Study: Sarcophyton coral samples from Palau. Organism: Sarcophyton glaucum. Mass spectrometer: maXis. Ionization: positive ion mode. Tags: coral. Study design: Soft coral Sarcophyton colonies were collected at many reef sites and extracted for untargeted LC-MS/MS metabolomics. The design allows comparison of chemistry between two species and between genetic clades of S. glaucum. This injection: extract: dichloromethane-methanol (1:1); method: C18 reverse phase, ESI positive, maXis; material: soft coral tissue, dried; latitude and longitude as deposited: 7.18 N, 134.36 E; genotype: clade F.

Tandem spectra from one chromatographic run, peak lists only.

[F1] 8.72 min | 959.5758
959.5763, 10000
817.4867, 1175
818.4898, 704
681.3505, 433
657.3445, 310
682.3405, 262
819.4966, 245
793.5065, 177
957.6342, 115
627.4403, 115
543.2892, 102
128.1221, 102
658.3436, 91
224.1860, 82
794.4934, 79
683.3617, 71
957.5485, 63
798.5213, 62
625.4332, 60
820.4971, 54
956.6979, 53
451.2517, 53
626.4261, 53

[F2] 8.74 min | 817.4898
817.4897, 10000
515.2599, 1680
543.2908, 1305
516.2629, 522
544.2938, 375
243.0691, 206
184.0554, 151
359.2535, 92
591.4932, 84
331.2170, 75
517.2714, 67
161.1096, 61
493.2703, 60
545.2990, 56
603.4997, 55
592.5026, 55
91.0113, 54
95.0570, 53

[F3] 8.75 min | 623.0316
623.0319, 10000
540.0047, 8479
477.9852, 3202
558.0149, 2500
393.9642, 1705
475.9902, 1691
455.9823, 1500
415.9671, 1129
413.9704, 1100
331.9460, 1056
541.0068, 914
351.9519, 613
457.9790, 561
289.9326, 466
291.9279, 454
353.9475, 386
287.9359, 361
478.9820, 357

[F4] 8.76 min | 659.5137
534.4865, 10000
516.4742, 8516
262.2406, 7339
535.4902, 3586
517.4778, 3455
657.4321, 3240
296.2480, 2025
263.2441, 1240
536.4922, 811
278.2369, 739
369.1985, 724
486.4667, 698
518.4806, 666
292.2517, 630
355.1783, 465
350.2988, 450
280.2540, 430
498.4610, 422
641.4999, 412
245.2136, 398
487.4651, 369
297.2551, 361
429.2187, 332
126.0085, 305
274.2433, 303
81.0407, 295
499.4643, 279
264.2509, 262
370.2038, 255
83.0575, 237
97.0766, 231
138.0084, 203
119.0612, 200

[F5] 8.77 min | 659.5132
534.4861, 10000
516.4742, 7925
262.2405, 6660
535.4899, 3357
517.4769, 3149
296.2471, 1487
263.2433, 1484
486.4634, 787
657.4324, 674
536.4957, 666
245.2133, 620
292.2503, 608
518.4868, 599
498.4638, 550
350.2989, 499
126.0064, 401
274.2387, 398
487.4666, 385
278.2340, 381
369.1960, 365
370.2496, 352
264.2547, 313
119.0609, 304
538.5228, 273
499.4658, 262
280.2506, 256
641.5178, 252
355.1793, 251
278.2712, 234
353.1657, 217
95.0598, 215
91.0282, 213
272.2473, 213
93.0414, 206
111.0905, 205

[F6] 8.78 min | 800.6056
800.6062, 10000
184.0553, 2402
104.0813, 1445
527.2921, 714
132.0791, 589
798.5399, 575
797.5356, 410
185.0590, 269
528.3052, 264
797.6261, 257
798.6348, 232
738.5430, 153
178.0866, 143
146.9619, 133
191.9836, 129
284.7976, 120
737.5453, 119
392.2901, 111
735.5059, 111
490.3816, 95
779.5086, 91
779.6332, 89
339.1857, 87
226.8599, 86
446.7165, 86
369.7829, 85
413.2703, 85
657.4278, 83
147.0947, 81
625.4314, 79
263.1535, 78
201.1473, 77
86.0682, 76
465.2202, 75
337.1748, 74

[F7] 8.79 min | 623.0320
623.0315, 10000
540.0041, 9037
477.9858, 3191
558.0149, 2747
393.9644, 1919
475.9904, 1815
455.9834, 1642
415.9674, 1153
413.9704, 1134
331.9451, 933
541.0087, 914
351.9517, 797
289.9329, 586
457.9820, 561
290.9154, 454
478.9823, 422
559.0184, 401
291.9281, 371

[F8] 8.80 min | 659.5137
534.4853, 10000
516.4769, 8691
262.2407, 8135
535.4878, 4114
517.4792, 3535
296.2472, 2146
263.2425, 1527
536.4941, 807
518.4849, 806
245.2139, 742
350.2975, 742
498.4646, 728
486.4658, 674
274.2406, 606
297.2551, 577
657.4340, 546
487.4689, 445
280.2552, 436
121.0760, 370
126.0051, 367
641.5012, 309
292.2534, 298
538.5121, 298
272.2429, 281
213.1124, 278
278.2336, 264
138.0109, 248
266.2411, 240
642.5036, 240
133.0777, 231
499.4649, 221
514.4829, 218
97.0714, 213
341.2177, 212
659.5085, 204
123.0940, 201

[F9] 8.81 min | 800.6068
800.6075, 10000
184.0548, 2219
104.0813, 1462
527.2997, 768
132.0789, 766
797.5312, 749
528.2957, 634
798.5374, 585
798.6307, 248
178.0875, 228
797.6255, 201
472.3673, 177
135.0932, 166
184.8715, 166
738.5720, 161
495.2889, 151
185.0595, 148
107.0618, 147
544.3602, 144
191.9871, 142
529.3071, 136
465.2183, 131
95.0564, 129
490.3690, 101
500.4743, 100
733.4609, 97
146.9592, 95
449.2274, 93
437.2071, 89
466.3440, 89
505.3572, 88
223.0859, 87
87.0742, 86
377.3080, 86
629.4313, 85
177.1429, 84

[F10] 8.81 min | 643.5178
500.4790, 10000
518.4912, 8735
262.2401, 5083
519.4937, 3328
280.2529, 3103
501.4831, 2920
520.5073, 2798
502.4941, 2612
522.5237, 2372
264.2562, 1913
641.4326, 1196
263.2412, 1146
516.4741, 1069
498.4629, 813
503.4999, 806
281.2528, 704
625.5056, 663
97.0753, 654
109.0724, 651
334.2958, 614
123.0923, 566
95.0571, 478
499.4678, 446
357.1954, 443
260.2242, 427
523.5264, 390
517.4802, 383
256.2528, 379
83.0549, 374
133.0762, 370
369.1929, 365
504.5019, 360
126.0099, 353
339.1857, 349
184.8725, 342
105.0444, 330

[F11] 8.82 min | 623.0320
623.0319, 10000
540.0038, 8486
477.9863, 3427
558.0152, 2624
475.9895, 2048
393.9640, 1915
455.9841, 1652
415.9671, 1131
413.9715, 1117
541.0061, 991
331.9449, 948
351.9512, 696
457.9790, 588
289.9332, 498
478.9844, 400
395.9601, 399
353.9483, 364
373.9570, 363

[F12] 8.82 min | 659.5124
534.4861, 10000
262.2396, 7056
516.4754, 6982
535.4890, 4065
517.4799, 2981
296.2491, 1920
263.2444, 1862
292.2514, 702
498.4631, 617
536.4882, 598
245.2128, 594
657.4394, 594
486.4607, 509
350.2994, 496
274.2433, 473
119.0617, 455
518.4899, 451
355.1819, 428
538.5161, 421
641.5079, 418
280.2538, 412
133.0798, 345
121.0759, 310
184.8702, 295
284.7996, 292
278.2359, 280
293.2567, 264
357.1973, 257
138.0090, 249
531.4985, 249
351.2993, 241
105.0438, 216
246.2145, 214
197.0795, 212
107.0634, 211
266.2350, 206

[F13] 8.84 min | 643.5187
518.4910, 10000
500.4790, 8462
262.2409, 6040
501.4841, 3240
519.4925, 3110
520.5069, 2993
280.2514, 2878
522.5234, 2473
264.2547, 1487
502.4915, 1454
641.4330, 1069
263.2438, 1033
503.5010, 863
516.4736, 859
521.5073, 762
83.0565, 588
281.2562, 491
343.2197, 487
81.0405, 483
334.3010, 475
369.1942, 413
498.4690, 409
325.2125, 363
256.2495, 351
95.0589, 328
109.0748, 326
339.1842, 324
523.5260, 320
346.7852, 306
517.4789, 303
640.4061, 268
335.2972, 266
282.2672, 258
357.1952, 250
97.0745, 244
499.4726, 242

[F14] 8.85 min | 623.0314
623.0316, 10000
540.0041, 8803
477.9864, 3398
558.0160, 2656
393.9638, 1829
475.9904, 1759
455.9843, 1686
415.9664, 1276
413.9709, 1209
541.0058, 1026
331.9448, 899
351.9524, 688
457.9805, 597
289.9323, 578
478.9831, 460
291.9291, 443
353.9481, 408
290.9161, 389
333.9412, 370
395.9595, 366
329.9475, 351

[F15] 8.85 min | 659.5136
516.4753, 10000
534.4860, 9434
262.2401, 7397
517.4763, 4368
535.4900, 3960
296.2486, 2698
263.2428, 2140
659.5048, 940
538.5195, 895
350.2995, 836
536.4922, 765
486.4618, 753
518.4881, 750
355.1828, 698
657.4353, 685
641.5018, 674
292.2569, 669
498.4635, 635
274.2469, 602
500.4789, 562
245.2143, 560
278.2328, 539
657.4886, 521
297.2506, 490
138.0098, 466
264.2513, 450
513.4810, 427
280.2556, 422
85.0726, 414
487.4803, 396
97.0739, 385
119.0582, 362
94.0378, 328
598.4043, 310
292.1456, 307
159.1002, 305

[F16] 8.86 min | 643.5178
500.4784, 10000
518.4902, 9541
262.2406, 6929
519.4943, 3247
501.4814, 3230
280.2525, 2067
502.4945, 1879
520.5035, 1854
522.5201, 1606
264.2552, 902
263.2426, 889
281.2568, 756
334.3057, 706
256.2510, 588
625.5099, 567
245.2108, 565
521.5023, 533
498.4633, 500
516.4742, 481
109.0747, 382
95.0585, 377
369.1984, 377
126.0098, 364
641.4418, 329
523.5234, 293
265.2630, 287
517.4763, 282
121.0761, 270
123.0908, 256
133.0800, 249
119.0614, 231
93.0433, 225
503.5066, 206
111.0914, 201
341.2057, 201

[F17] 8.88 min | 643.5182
518.4904, 10000
500.4804, 9082
262.2405, 6626
501.4832, 3948
519.4945, 3569
280.2524, 2251
520.4990, 1277
263.2423, 1012
502.4903, 996
625.5073, 501
281.2551, 463
264.2554, 444
522.5156, 405
81.0413, 311
256.2495, 286
245.2131, 285
95.0579, 276
334.2983, 275
119.0601, 248
641.4326, 242
516.4756, 237
109.0765, 211

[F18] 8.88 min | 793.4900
793.4888, 10000
519.2918, 1599
515.2589, 1587
516.2616, 600
520.2944, 472
333.2317, 448
184.0554, 242
161.1117, 150
359.2498, 147
790.5760, 137
791.5942, 129
527.2980, 122
243.0678, 121
335.2540, 99
105.0436, 91
267.1975, 86
187.1298, 81
119.0612, 80
737.5408, 79
201.1494, 78
259.1932, 76
517.2612, 75
173.1121, 73
175.1274, 72
159.0971, 71
93.0427, 68
185.1154, 65
183.0980, 64
507.2640, 64
495.2888, 64
791.5353, 63
244.0704, 63
145.0295, 62
109.0768, 61
197.1119, 60
185.0238, 59

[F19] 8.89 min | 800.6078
800.6064, 10000
333.2333, 2646
184.0547, 2043
104.0811, 1455
334.2375, 991
132.0795, 768
527.2988, 590
161.1124, 587
797.5236, 520
285.2114, 493
175.1287, 452
159.0984, 442
133.0785, 430
201.1469, 390
173.1128, 338
147.0933, 324
145.0789, 321
359.2539, 308
121.0791, 283
267.1990, 283
131.0644, 272
635.4674, 272
528.2985, 262
93.0423, 259
798.5269, 257
241.1831, 246
495.2913, 244
107.0588, 230
119.0636, 230
187.1290, 229
797.6254, 227
257.1787, 221
171.0987, 215
197.1147, 213
95.0577, 211
185.0603, 205

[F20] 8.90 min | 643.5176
518.4907, 10000
500.4798, 9756
262.2401, 6929
519.4937, 3918
501.4835, 3760
280.2520, 2361
263.2433, 1461
520.4993, 902
502.4875, 719
281.2553, 553
334.3022, 467
625.5064, 399
95.0582, 343
245.2118, 335
133.0781, 311
256.2513, 301
119.0617, 282
109.0753, 273
97.0743, 266
126.0078, 215
264.2494, 202
626.5095, 200

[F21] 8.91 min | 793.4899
793.4915, 10000
184.0550, 2568
790.5913, 1556
519.2923, 1428
507.2697, 1305
515.2639, 1190
333.2326, 844
508.2737, 801
791.5593, 523
516.2585, 502
161.1112, 429
81.0413, 408
117.0467, 386
243.0701, 374
737.5273, 369
527.3006, 333
518.4824, 328
185.0568, 302
241.1846, 302
528.3018, 292
520.2853, 287
735.5195, 280
104.0828, 268
107.0612, 265
200.9377, 261
262.2411, 244
121.0731, 236
189.1490, 234
334.2328, 234
772.5822, 232
296.2447, 229
400.2305, 224
161.0439, 220
437.2032, 220
723.5115, 217
173.1123, 215

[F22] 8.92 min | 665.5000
540.4733, 10000
558.4852, 9819
665.4998, 9780
147.9921, 9214
538.5177, 4211
559.4882, 3574
541.4774, 2800
129.9798, 2219
539.5234, 1321
300.2804, 1215
560.4915, 901
329.1035, 808
389.1255, 805
542.4818, 753
357.0995, 631
282.2726, 410
518.4920, 312
166.0035, 310
262.2370, 279
663.4846, 277
622.0314, 261
280.2534, 227
311.0944, 208

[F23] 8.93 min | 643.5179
500.4795, 10000
518.4905, 9805
262.2402, 7217
501.4831, 3843
519.4938, 3562
280.2521, 2649
263.2437, 1482
520.4979, 667
502.4873, 665
281.2555, 504
625.5059, 489
245.2122, 436
334.3019, 425
95.0583, 385
256.2512, 377
109.0758, 300
119.0613, 271
133.0783, 261
81.0413, 253
97.0744, 225
126.0079, 205

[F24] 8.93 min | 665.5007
665.4997, 10000
558.4840, 8604
540.4744, 8076
147.9923, 8003
559.4875, 3691
538.5165, 3494
541.4769, 3110
129.9797, 1470
539.5197, 1249
300.2778, 894
560.4905, 659
542.4769, 545
329.1051, 543
282.2685, 392
500.4804, 332
357.0981, 327
622.0319, 316
518.4882, 267
262.2390, 254
148.9954, 246
301.2825, 222
520.5054, 189
647.4917, 183
101.9454, 173

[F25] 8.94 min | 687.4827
687.4811, 10000
169.9767, 1350
685.4570, 663
684.4478, 391
379.0849, 371
578.5138, 317
151.9638, 248
353.2035, 240
355.1778, 233
500.4765, 141
518.4922, 122
560.4985, 122
627.4409, 118
411.1191, 109
625.4458, 109
124.9137, 106
412.1102, 106
107.0570, 100
370.1974, 100
579.5109, 93
159.0967, 91
685.6309, 80
147.9906, 79
501.4902, 79
464.3542, 78
626.4365, 77
117.0434, 74
223.0749, 74
187.1305, 74
548.5183, 74
137.0381, 71
275.1163, 71
369.1976, 71
219.0882, 68
563.3278, 67
561.4948, 66

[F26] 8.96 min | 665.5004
665.5005, 10000
558.4847, 9526
147.9922, 8926
540.4728, 8779
559.4872, 3706
541.4767, 3567
538.5188, 3247
129.9795, 1713
539.5210, 1393
300.2780, 934
560.4923, 713
542.4791, 670
101.9451, 283
500.4861, 265
166.0036, 243
282.2668, 222
622.0221, 193

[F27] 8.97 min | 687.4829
687.4827, 10000
169.9766, 1367
685.4527, 593
151.9628, 435
684.4515, 276
578.5110, 265
500.4809, 225
518.4915, 208
685.5292, 200
579.5142, 188
566.5512, 184
626.4545, 170
369.1956, 168
625.4472, 166
147.9914, 162
560.4923, 128
355.1833, 116
353.1988, 116
501.4816, 111
355.0887, 106
197.0724, 76
397.1812, 74
669.4667, 72
405.1195, 72
145.0813, 70
310.2167, 68
117.0476, 67
298.1246, 64
177.1141, 62
262.2455, 62
414.3183, 62
109.0799, 60
269.2116, 59
239.1404, 58
211.1366, 57
319.2225, 57

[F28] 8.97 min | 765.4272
507.1644, 10000
184.0552, 8032
213.9175, 7114
729.4064, 5190
211.9024, 4861
508.1687, 4099
625.5151, 3921
743.3871, 3379
212.9061, 2817
730.4068, 2795
626.5189, 2632
229.9122, 2289
711.3975, 2081
509.1804, 1991
712.3913, 1991
255.9302, 1724
231.9265, 1532
475.1771, 1409
540.4762, 1355
744.3817, 1312
230.9237, 1265
485.1998, 1147
511.2001, 1147
262.2383, 1142
493.1852, 1003
518.4901, 998
741.3875, 923
731.4134, 854
185.0580, 848
538.4634, 843
763.4551, 790
510.1706, 774
714.3735, 768
686.3593, 757
716.3837, 753
721.4269, 753

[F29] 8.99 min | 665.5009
558.4841, 10000
665.5008, 9878
147.9920, 9165
540.4736, 9033
559.4877, 3904
538.5173, 3486
541.4777, 3237
539.5211, 1428
129.9792, 1411
300.2794, 888
542.4818, 696
560.4908, 635
282.2663, 444
622.0305, 311
500.4778, 273
148.9943, 252
166.0039, 201
262.2408, 201

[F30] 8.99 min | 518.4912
500.4806, 10000
518.4913, 5342
280.2520, 5112
501.4840, 4485
262.2415, 1682
281.2532, 1169
83.0574, 1032
133.0811, 965
109.0745, 811
334.3037, 707
502.4845, 707
95.0565, 687
335.3089, 536
97.0740, 469
69.0402, 466
147.0940, 452
121.0753, 449
91.0253, 425
107.0579, 409
135.0986, 409
149.1113, 385
256.2492, 378
332.2845, 369
481.2805, 342
96.0618, 308
163.1296, 281
245.2054, 281
472.5065, 278
115.0493, 275
281.1218, 275
95.0237, 261
81.0412, 255
219.1972, 241
151.1251, 238
263.2516, 235
515.3627, 235

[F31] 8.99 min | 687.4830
687.4825, 10000
169.9761, 1594
685.4460, 393
578.5116, 274
147.9924, 216
560.5031, 202
625.4422, 188
151.9637, 184
684.4553, 178
685.5383, 168
518.4907, 121
356.1902, 113
137.0355, 108
370.1977, 106
566.5563, 101
626.4457, 99
685.3723, 99
197.0632, 98
500.4690, 91
354.1999, 89
579.5117, 82
501.4729, 78
627.4529, 75
121.0782, 73
262.2382, 71
255.1970, 68
119.0610, 65
666.8953, 65
147.0903, 64
184.0561, 63
353.2023, 62

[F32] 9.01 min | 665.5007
665.5004, 10000
558.4848, 9487
540.4727, 8628
147.9923, 8501
538.5170, 3774
559.4868, 3640
541.4763, 3284
129.9794, 1709
539.5212, 1671
300.2780, 1024
560.4886, 677
542.4830, 609
282.2654, 448
101.9450, 313
500.4808, 294
518.4896, 244
622.0316, 232

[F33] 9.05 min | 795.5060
795.5050, 10000
519.2907, 1270
517.2744, 1173
520.2930, 417
184.0552, 341
518.2795, 309
516.4753, 295
534.4895, 258
262.2410, 210
104.0809, 174
736.5404, 124
132.0790, 114
517.4808, 104
737.5544, 93
335.2495, 87
793.5258, 84
738.5477, 76
521.3047, 67
493.2784, 66
333.2333, 61
535.4777, 58
85.0004, 51
243.0752, 51

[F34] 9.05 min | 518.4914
500.4790, 10000
280.2525, 3611
501.4836, 3589
518.4917, 3193
262.2401, 1969
281.2531, 1248
502.4855, 922
334.3018, 808
95.0575, 804
515.3618, 690
91.0263, 539
81.0403, 535
107.0594, 520
256.2451, 459
109.0764, 451
263.2433, 444
83.0574, 440
133.0772, 425
184.8694, 421
93.0440, 383
97.0748, 372
90.9504, 357
96.0560, 303
177.1486, 303
77.0075, 296
147.0958, 277
245.2112, 273
67.0264, 266
163.1363, 250

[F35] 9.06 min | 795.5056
795.5047, 10000
517.2748, 1337
519.2896, 1073
184.0547, 789
104.0815, 617
534.4837, 458
516.4784, 435
520.2938, 398
262.2401, 349
518.2798, 305
132.0778, 253
535.4913, 174
737.5363, 138
335.2538, 123
493.2740, 107
333.2377, 100
737.4947, 98
93.0438, 93
792.6724, 89
85.0003, 87
793.6507, 80
263.2426, 79
334.2403, 79
521.2986, 78
203.0410, 76
793.5375, 69
121.0794, 69
85.0729, 67
536.4943, 62
161.1110, 61
793.5010, 61
596.5541, 57
95.0578, 56
792.5329, 56
497.3083, 56
517.4745, 55

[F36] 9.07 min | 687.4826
687.4808, 10000
169.9756, 1093
685.4454, 474
147.9919, 401
685.5292, 389
560.4999, 257
151.9632, 248
578.5121, 217
625.4526, 154
371.2137, 133
566.5400, 127
147.0953, 126
369.1919, 114
684.4512, 113
157.0796, 110
300.2789, 107
197.0654, 105
500.4806, 99
628.4352, 99
684.5652, 96
579.4993, 91
381.1989, 87
431.2347, 87
645.2572, 86
518.4925, 83
369.3089, 80
684.5062, 80
432.2388, 77
383.2008, 75
501.4929, 75
627.4626, 73
359.1819, 72
428.1731, 72

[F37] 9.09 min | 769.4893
769.4895, 10000
184.0551, 2739
495.2901, 1906
515.2616, 1299
625.5181, 1070
626.5222, 488
508.1660, 372
516.2638, 354
496.2955, 350
687.4759, 291
311.2434, 252
132.0777, 225
730.4054, 216
211.9022, 210
509.1738, 210
712.3943, 209
243.0704, 202
485.2053, 193
214.9171, 191
766.5771, 191
767.4894, 182
339.2813, 171
237.2072, 159
104.0813, 154
711.5304, 153
507.1736, 148
213.9165, 141
146.9603, 136
340.2896, 128
627.5278, 127
238.2134, 116
185.0248, 114
137.0362, 113
731.4093, 105
231.9276, 104
744.3906, 102

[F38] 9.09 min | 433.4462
433.4469, 10000
363.3656, 1499
293.2857, 634
364.3694, 470
184.8722, 152
294.2918, 121
431.2416, 103
153.0713, 81
365.3698, 81

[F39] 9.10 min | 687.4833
687.4816, 10000
169.9759, 1580
685.4521, 296
560.5063, 240
578.5175, 221
151.9649, 207
566.5578, 194
685.5438, 184
124.9125, 163
684.4644, 154
561.5045, 145
147.9975, 143
184.0528, 143
262.2392, 137
579.5095, 137
152.0332, 135
280.8905, 135
343.2239, 119
670.4675, 119
629.4389, 118
518.4894, 113
149.1145, 112
683.4578, 94
251.1623, 93
500.4798, 93
350.3053, 92
363.1821, 91
685.3597, 89
628.4621, 86
259.1183, 85
354.2044, 85
355.1718, 84
190.8878, 80
184.8732, 79

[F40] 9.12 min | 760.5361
760.5365, 10000
184.0551, 536
598.4785, 201
346.2626, 154
599.4802, 65
507.1689, 63
580.4735, 63
729.4118, 62
742.5298, 55
480.2845, 54
229.9125, 50
